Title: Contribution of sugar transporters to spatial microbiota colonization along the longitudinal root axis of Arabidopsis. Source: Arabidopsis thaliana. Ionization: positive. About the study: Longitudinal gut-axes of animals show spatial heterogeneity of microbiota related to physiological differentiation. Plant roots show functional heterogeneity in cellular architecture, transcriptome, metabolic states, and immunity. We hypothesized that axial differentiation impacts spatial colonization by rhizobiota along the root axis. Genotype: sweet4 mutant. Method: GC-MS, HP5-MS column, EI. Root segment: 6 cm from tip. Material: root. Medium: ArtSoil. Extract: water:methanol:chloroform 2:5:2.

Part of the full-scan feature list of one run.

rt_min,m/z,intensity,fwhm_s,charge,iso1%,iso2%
17.12,414.2,1.2e5,1,1,36,17
17.19,333.1,2.3e4,2,-,-,-
17.19,103.0,1.3e4,2,1,15,-
17.29,355.1,1.4e4,2,1,39,25
17.29,429.1,1.4e4,2,1,41,29
17.38,218.1,1.4e4,2,1,21,11
17.91,73.1,4.1e4,3,-,-,-
17.91,299.1,2.4e4,2,1,31,16
17.91,387.2,1.9e4,2,1,36,23
18.23,281.0,2.3e4,2,1,28,21
18.23,221.1,2.1e4,2,1,26,14
18.24,73.1,4.1e4,3,-,-,-
18.24,355.1,1.8e4,2,1,33,27
18.24,429.1,1.7e4,2,1,44,-
18.55,318.1,1.6e4,2,1,31,17
19.01,204.1,2.6e4,2,1,25,14
19.10,361.2,1.5e4,2,1,36,17
19.10,217.1,1.4e4,2,-,-,-
19.12,73.0,4.7e4,3,1,11,-
19.12,221.1,3.6e4,2,1,23,14
19.13,355.1,4.4e4,2,-,-,-
19.13,281.0,3.5e4,2,1,28,19
19.13,429.1,2.3e4,2,1,42,27
19.13,356.1,1.8e4,2,-,-,-
19.51,186.1,1.8e4,2,1,17,8
19.96,361.2,1.3e6,2,1,32,16
19.96,217.1,4.6e5,2,1,24,11
19.96,73.1,4.2e5,2,1,8,13
19.96,147.1,2.8e5,2,1,16,12
19.96,271.1,1.7e5,2,1,25,12
19.96,169.1,1.5e5,2,1,15,8
19.96,103.0,1.2e5,2,1,11,5
19.96,129.0,1.0e5,2,1,15,23
19.96,243.1,9.9e4,2,1,23,28
19.96,451.3,8.4e4,2,1,41,21
19.96,319.2,8.0e4,2,-,-,-
19.96,191.1,7.8e4,2,1,18,12
19.96,221.1,7.6e4,2,1,25,16
19.96,204.1,4.4e4,2,-,-,-
19.96,205.1,4.0e4,2,-,-,-
19.96,331.1,4.0e4,2,1,34,24
19.96,230.1,3.9e4,2,-,-,-
19.96,189.1,3.4e4,2,1,23,-
19.96,133.0,3.1e4,2,1,18,15
19.96,320.2,3.0e4,2,-,-,-
19.96,229.1,2.9e4,2,-,-,-
19.96,117.0,2.8e4,2,1,13,18
19.96,257.1,2.7e4,2,1,23,-
19.96,157.0,2.6e4,2,1,16,15
19.96,231.1,2.5e4,2,-,-,-
19.96,295.1,2.1e4,2,1,32,21
19.96,143.0,1.9e4,2,1,13,-
19.96,155.0,1.7e4,2,-,-,-
19.96,259.1,1.6e4,2,1,25,12
19.96,305.1,1.6e4,2,-,-,-
19.96,203.1,1.6e4,2,-,-,-
19.96,215.1,1.4e4,2,-,-,-
19.96,321.1,1.3e4,2,1,27,12
19.96,291.1,1.3e4,2,-,-,-
19.96,437.2,2.0e5,2,1,39,21
19.96,355.1,7.7e4,2,1,36,23
19.96,429.1,5.5e4,2,1,44,-
19.96,281.0,5.2e4,2,1,27,18
19.96,431.1,1.7e4,2,1,33,20
19.96,341.0,1.7e4,2,1,34,27
19.96,503.2,1.2e4,2,-,-,-
20.01,239.2,1.5e4,1,1,18,-
20.10,239.2,2.0e4,2,1,21,4
20.57,185.1,4.5e4,2,1,11,3
20.58,361.2,1.7e4,2,1,32,20
20.66,204.1,2.8e4,2,1,25,11
20.66,361.2,1.9e4,2,1,30,20
20.66,217.1,1.6e4,2,1,25,16
20.73,221.1,6.5e4,2,1,23,14
20.73,73.1,6.1e4,2,1,11,-
20.74,355.1,6.0e4,2,1,37,24
20.74,281.0,5.5e4,2,1,29,18
20.74,429.1,4.7e4,2,1,43,-
20.74,295.1,2.0e4,2,1,30,20
20.74,503.2,1.7e4,2,1,54,-
20.74,341.0,1.6e4,2,1,33,26
20.74,431.1,1.5e4,2,1,30,13
21.11,267.2,2.2e4,2,1,20,-
21.19,201.1,1.5e4,3,1,22,-
21.19,267.2,2.6e4,3,1,21,-
21.46,355.1,6.4e4,2,1,37,23
21.46,221.1,6.1e4,2,1,25,14
21.46,73.1,5.8e4,2,-,-,-
21.46,281.1,5.5e4,2,1,29,19
21.46,429.1,3.8e4,2,1,43,30
21.46,295.1,2.0e4,2,-,-,-
21.46,341.0,1.6e4,2,1,32,29
21.47,503.2,1.5e4,2,1,52,-
21.61,204.1,3.3e4,2,1,23,12
21.62,191.0,2.5e4,2,-,-,-
21.62,217.1,2.5e4,3,-,-,-
21.94,73.1,8.6e4,2,1,11,-
21.94,324.1,6.2e4,2,1,31,10
21.94,217.1,5.3e4,2,-,-,-
21.94,361.2,5.3e4,2,1,32,16
21.94,169.1,2.1e4,2,1,14,10
21.94,129.0,2.1e4,2,-,-,-
21.94,103.0,1.9e4,2,1,15,-
21.94,271.1,1.9e4,2,1,26,14
21.94,243.1,1.7e4,2,1,23,29
21.94,218.1,1.5e4,2,-,-,-
21.99,204.1,1.4e5,2,1,21,10
21.99,191.0,3.3e4,2,1,19,-
22.15,221.1,6.1e4,2,1,23,13
22.15,73.1,6.1e4,4,-,-,-
22.15,281.1,5.8e4,2,1,28,18
22.15,355.1,6.0e4,2,1,36,23
22.15,429.1,3.8e4,2,1,44,-
22.15,295.1,2.2e4,2,1,27,18
22.15,341.0,1.7e4,2,1,34,26
22.18,361.2,1.8e4,2,1,33,18
22.75,217.1,2.5e4,3,-,-,-
22.87,221.1,4.0e4,2,1,26,15
22.87,355.1,3.5e4,2,1,38,25
22.87,429.1,2.4e4,2,1,42,28
22.87,282.0,1.3e4,3,-,-,-
22.87,295.1,1.3e4,2,1,34,23
23.32,129.1,1.8e4,2,-,-,-
23.32,343.3,1.3e4,2,1,29,9
23.32,382.4,1.3e4,2,1,34,10
23.51,83.1,2.1e4,2,1,12,-
23.51,129.0,1.6e4,2,-,-,-
23.52,255.2,1.3e4,2,1,26,23
23.67,217.1,2.2e4,3,-,-,-
23.67,393.2,1.6e4,2,1,41,22
23.69,221.1,2.9e4,3,1,24,18
23.69,429.1,1.5e4,3,-,-,-
23.70,355.1,2.4e4,3,1,38,27
23.91,133.1,3.5e4,3,-,-,-
23.92,129.1,1.3e5,2,1,17,22
23.92,73.1,5.1e4,3,-,-,-
23.92,121.1,4.4e4,2,1,17,-
23.92,95.1,4.3e4,2,-,-,-
23.92,145.1,4.0e4,2,-,-,-
23.92,107.1,3.8e4,2,-,-,-
23.92,81.1,3.3e4,2,1,13,-
23.92,161.1,3.1e4,2,-,-,-
23.92,105.1,3.0e4,2,-,-,-
23.92,159.1,3.0e4,2,-,-,-
23.92,109.1,2.8e4,2,-,-,-
23.92,135.1,2.7e4,2,-,-,-
23.92,163.1,2.5e4,2,1,21,28
23.92,275.3,2.4e4,2,1,23,5
23.92,160.1,2.3e4,2,-,-,-
23.92,71.1,2.2e4,2,-,-,-
23.92,93.1,2.2e4,2,-,-,-
23.92,120.1,2.1e4,2,-,-,-
23.92,217.1,2.0e4,3,1,22,19
23.92,85.1,2.0e4,2,1,9,-
23.92,111.1,1.7e4,2,1,14,21
23.92,97.1,1.7e4,2,1,15,-
23.92,123.1,1.5e4,2,1,16,-
23.92,177.1,1.4e4,3,-,-,-
23.92,83.1,1.4e4,2,-,-,-
23.92,396.4,1.2e5,2,1,32,7
23.92,357.4,1.1e5,2,1,28,5
23.92,381.4,4.8e4,2,1,30,7
23.92,486.5,4.6e4,2,1,46,11
23.92,255.2,3.6e4,2,1,25,11
23.92,119.1,3.6e4,2,-,-,-
23.92,356.3,3.1e4,2,-,-,-
23.92,149.1,2.5e4,3,1,16,29
23.92,69.1,2.4e4,3,1,13,-
23.92,143.1,2.1e4,2,-,-,-
23.92,213.1,2.1e4,2,-,-,-
23.92,91.0,1.8e4,2,-,-,-
23.92,173.1,1.7e4,2,-,-,-
23.92,146.1,1.5e4,2,-,-,-
23.92,471.4,1.4e4,2,1,45,12
23.92,203.2,1.4e4,2,-,-,-
23.92,67.0,1.3e4,2,-,-,-
23.92,155.1,1.3e4,2,-,-,-
24.67,221.1,1.9e4,3,1,24,17
24.67,355.1,1.6e4,3,1,39,24
25.83,221.1,1.3e4,4,1,25,18
